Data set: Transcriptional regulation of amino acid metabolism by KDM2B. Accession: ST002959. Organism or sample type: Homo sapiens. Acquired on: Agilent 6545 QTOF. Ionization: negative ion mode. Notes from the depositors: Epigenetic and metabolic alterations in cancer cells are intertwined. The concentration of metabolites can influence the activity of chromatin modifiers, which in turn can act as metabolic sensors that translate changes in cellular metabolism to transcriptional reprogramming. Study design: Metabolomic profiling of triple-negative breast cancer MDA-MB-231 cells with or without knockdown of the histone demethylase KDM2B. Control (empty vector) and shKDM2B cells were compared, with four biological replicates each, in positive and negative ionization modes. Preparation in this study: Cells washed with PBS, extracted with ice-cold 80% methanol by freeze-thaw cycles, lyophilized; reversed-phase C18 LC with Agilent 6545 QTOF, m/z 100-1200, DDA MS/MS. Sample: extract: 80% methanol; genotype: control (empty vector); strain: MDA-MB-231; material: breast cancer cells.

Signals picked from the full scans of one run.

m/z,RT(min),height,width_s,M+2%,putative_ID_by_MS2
119.0336,1.70,4.1e5,6,-,
87.0072,1.72,9.1e5,20,-,
173.0253,1.73,7.0e5,6,-,
698.0789,1.73,6.1e5,6,28,
657.1256,1.73,5.0e5,3,-,
115.0193,1.73,4.1e5,7,-,
148.0424,1.73,4.1e5,7,-,
147.0285,1.74,6.2e6,4,-,C5H7O5-
201.0369,1.74,2.8e6,5,7,
245.0469,1.74,1.1e6,3,-,
364.0352,1.74,5.6e5,4,-,
386.0166,1.74,4.1e5,3,33,
217.0823,1.75,2.0e6,3,-,
157.0105,1.75,1.5e6,6,-,
129.0180,1.75,7.3e5,6,-,
148.9788,1.75,4.5e5,6,-,
167.0199,1.76,1.9e6,4,-,
401.0160,1.76,1.3e6,7,-,
520.0862,1.76,7.0e5,4,-,
303.0332,1.76,6.0e5,4,-,
498.1035,1.76,3.9e5,4,-,
191.0191,1.77,6.5e7,6,1,
111.0074,1.77,2.2e6,6,-,
289.0371,1.77,5.4e5,4,-,
248.9784,1.79,1.3e6,6,35,
405.0292,1.79,1.2e6,4,3,
259.0066,1.79,6.6e5,6,-,C7H8NaO9-
270.9598,1.79,4.4e5,6,30,
217.0155,1.80,1.0e6,4,-,
507.1395,1.82,1.8e6,5,4,
527.9709,1.83,6.1e5,18,-,
92.9265,1.83,5.0e5,9,-,
302.0993,1.83,4.0e5,5,-,C11H16N3O7-
94.9235,1.84,3.7e5,10,-,
168.0657,1.86,2.6e6,4,-,C8H10NO3-
102.9553,1.86,4.9e5,8,-,
468.1295,1.87,9.4e6,6,3,
490.1109,1.87,1.0e6,6,3,
378.0981,1.89,9.2e5,6,-,
290.0886,1.90,3.5e6,7,2,
187.9900,1.93,7.0e5,7,-,
279.0597,1.94,7.7e6,5,2,
226.0115,1.94,1.2e6,6,-,C5H9NO7P-
430.0838,1.94,6.6e5,5,-,
128.0340,1.95,1.8e8,6,1,
257.0782,1.95,1.0e7,4,1,
164.0108,1.95,1.6e6,6,-,
166.0080,1.95,5.7e5,6,-,
232.0267,1.95,4.8e5,6,-,
197.8069,1.96,3.9e5,6,-,
185.9928,1.97,2.2e6,8,-,
196.0221,1.97,2.2e6,8,1,
422.0882,1.99,9.8e6,9,3,
173.0081,1.99,2.6e6,4,-,
444.0700,1.99,1.3e6,9,-,
481.9776,1.99,4.9e5,57,-,
160.0605,2.00,2.2e6,4,-,
378.0982,2.03,3.3e6,4,4,
217.1187,2.03,2.9e6,4,-,
485.1016,2.03,8.7e5,5,8,
148.9513,2.03,3.9e5,5,-,
633.1262,2.07,2.0e6,6,9,
188.0554,2.08,8.4e7,6,1,
611.1447,2.08,2.1e7,6,10,
115.0023,2.08,5.4e6,7,-,
377.1204,2.08,1.5e6,5,-,
144.0654,2.08,1.3e6,6,-,
399.1016,2.08,9.7e5,4,-,C14H20N2NaO10-
170.0449,2.08,8.7e5,6,-,
256.0433,2.09,7.8e5,6,-,
246.0148,2.09,6.4e5,7,-,
210.0375,2.09,4.1e5,6,-,
318.0767,2.10,7.8e5,4,-,
208.0279,2.10,7.4e5,6,-,C6H10NO5S-
362.1027,2.12,6.3e5,4,-,
243.0616,2.13,2.1e6,4,-,
151.0250,2.13,8.0e5,4,-,
196.0605,2.13,5.8e5,4,-,C9H10NO4-
432.1253,2.13,4.7e5,4,-,
180.0657,2.14,1.4e7,4,-,
383.1230,2.14,2.0e6,4,3,C18H20N2NaO6-
279.0386,2.14,1.8e6,4,32,
289.0674,2.14,1.7e6,4,-,
248.0538,2.14,9.8e5,6,-,C10H11NNaO5-
361.1406,2.14,8.8e5,4,-,C18H21N2O6-
238.0247,2.14,5.4e5,5,-,
320.0623,2.16,3.4e7,6,2,C11H14NO10-
302.0520,2.16,4.7e6,6,2,C11H12NO9-
342.0445,2.16,3.2e6,6,2,C11H13NNaO10-
641.1322,2.16,5.5e5,4,7,
240.0508,2.16,4.8e5,6,-,
260.0235,2.18,6.2e5,5,-,
117.0179,2.19,1.2e7,4,1,
218.0662,2.21,4.9e5,5,-,
148.0061,2.22,5.4e5,6,-,
303.0840,2.24,4.5e6,5,2,
246.0171,2.24,5.2e5,5,-,
147.0287,2.26,4.6e5,8,-,
325.0651,2.26,4.2e5,5,-,
285.0732,2.26,3.9e5,5,-,C11H13N2O7-
197.8070,2.28,5.4e5,5,50,
195.8100,2.28,4.2e5,5,-,
320.0921,2.33,9.3e6,5,4,
342.0744,2.33,8.1e5,5,4,
773.1971,2.34,4.2e5,6,14,
130.0497,2.35,7.0e6,5,1,
88.0389,2.35,9.5e5,4,-,
521.9842,2.35,6.0e5,115,-,
257.0781,2.35,4.1e5,4,-,C10H13N2O6-
245.1142,2.37,5.3e5,5,-,
321.0490,2.42,7.3e5,6,2,
383.1145,2.44,5.9e6,4,4,
419.0917,2.44,9.7e5,4,34,C14H20N6O5S [M+Cl]-
159.0096,2.52,4.4e5,132,-,
175.0408,2.52,4.3e5,43,-,
130.0862,2.52,2.4e6,6,-,
231.1350,2.52,5.6e5,4,-,
218.0663,2.53,3.3e6,5,1,C8H12NO6-
200.0557,2.53,1.4e6,4,-,
190.0711,2.58,9.3e5,5,-,
161.0446,2.63,8.5e5,5,-,
197.8070,2.64,7.7e5,8,49,
195.8101,2.64,6.3e5,8,-,
317.0987,2.75,3.7e5,5,3,C12H17N2O8-
378.0983,2.76,2.8e7,5,4,
400.0791,2.76,1.3e6,5,4,
757.2022,2.76,1.1e6,4,15,
103.0386,2.84,5.3e5,6,-,
292.1405,2.87,8.8e5,17,-,
320.0921,2.91,1.1e6,4,4,
162.0221,2.94,4.9e5,5,-,
335.0610,2.98,5.2e5,4,2,
267.0741,2.99,1.7e7,4,1,
303.0504,2.99,1.8e6,4,31,
535.1548,2.99,6.9e5,3,5,C20H23N8O10-
312.0948,2.99,4.7e5,5,-,
129.0181,3.00,3.8e5,6,-,
282.0841,3.01,2.1e6,4,1,
259.1303,3.01,7.3e5,4,-,
664.1193,3.05,1.2e6,5,6,
192.0329,3.07,4.1e6,5,4,
360.0879,3.13,2.1e6,4,4,
201.1236,3.14,5.3e5,5,-,
199.8043,3.21,4.1e5,48,-,
197.8073,3.21,8.1e5,59,-,
195.8101,3.21,7.1e5,59,-,
308.1259,3.25,4.1e5,4,-,
200.0557,3.27,7.2e5,4,-,
202.0717,3.27,6.0e5,5,-,
187.1080,3.28,4.6e5,4,-,
477.1663,3.28,3.7e5,4,-,
131.0336,3.37,1.1e6,4,-,
348.0876,3.38,1.1e6,4,4,
202.1078,3.39,4.2e5,5,-,
477.1664,3.45,3.7e5,4,-,
115.0389,3.48,4.2e6,6,-,
147.9673,3.59,1.3e6,5,-,
392.1145,3.59,3.8e5,4,3,
462.0672,3.62,8.2e5,4,3,C14H18N5O11P [M-H]-
279.0985,3.65,4.9e5,4,-,C13H15N2O5-
258.1459,3.67,4.0e5,4,-,C11H20N3O4-
192.0329,3.71,1.4e6,4,-,
202.1078,3.73,4.1e5,5,-,
174.9551,3.75,3.8e5,54,-,
245.1142,3.79,6.3e5,4,-,C10H17N2O5-
378.0982,3.81,9.1e5,4,3,
177.0202,3.82,7.9e5,107,-,
164.0709,3.84,1.2e7,5,-,
232.0586,3.84,6.7e5,5,-,
218.0304,3.84,4.7e5,4,-,
219.0269,3.84,3.9e5,4,12,
101.0038,3.85,5.5e5,176,-,
145.0301,3.85,4.8e5,168,-,
489.1300,3.90,2.1e6,4,3,
217.1187,4.06,1.2e6,4,-,
131.0336,4.06,5.4e5,5,-,
244.1298,4.10,1.3e6,4,-,C10H18N3O4-
293.1149,4.11,4.1e5,4,-,
432.1083,4.12,2.8e6,5,3,
541.1612,4.13,1.1e6,4,4,
326.1254,4.14,8.8e5,8,2,
195.0309,4.14,7.0e5,243,-,
279.1348,4.15,5.0e5,4,-,
173.0448,4.15,3.8e5,5,-,C7H9O5-
258.1459,4.21,4.8e5,5,-,
245.1142,4.25,4.5e5,4,-,C10H17N2O5-
131.0337,4.26,5.0e5,5,-,
489.1295,4.28,4.6e5,4,-,
201.1241,4.31,3.1e6,4,-,
235.1085,4.34,8.3e5,4,-,
187.1081,4.38,6.4e5,4,-,
231.1350,4.42,1.2e6,4,-,
432.1083,4.43,6.4e5,5,4,C16H22N3O9S-
491.1827,4.50,4.4e5,4,-,
259.1301,4.51,3.2e6,5,-,
218.1030,4.54,8.4e7,4,1,C9H17NO5 [M-H]-
437.2141,4.54,1.4e7,3,3,C18H33N2O10-
254.0798,4.54,4.2e6,4,30,
286.0909,4.54,7.9e5,5,-,
197.8073,4.54,7.2e5,61,-,
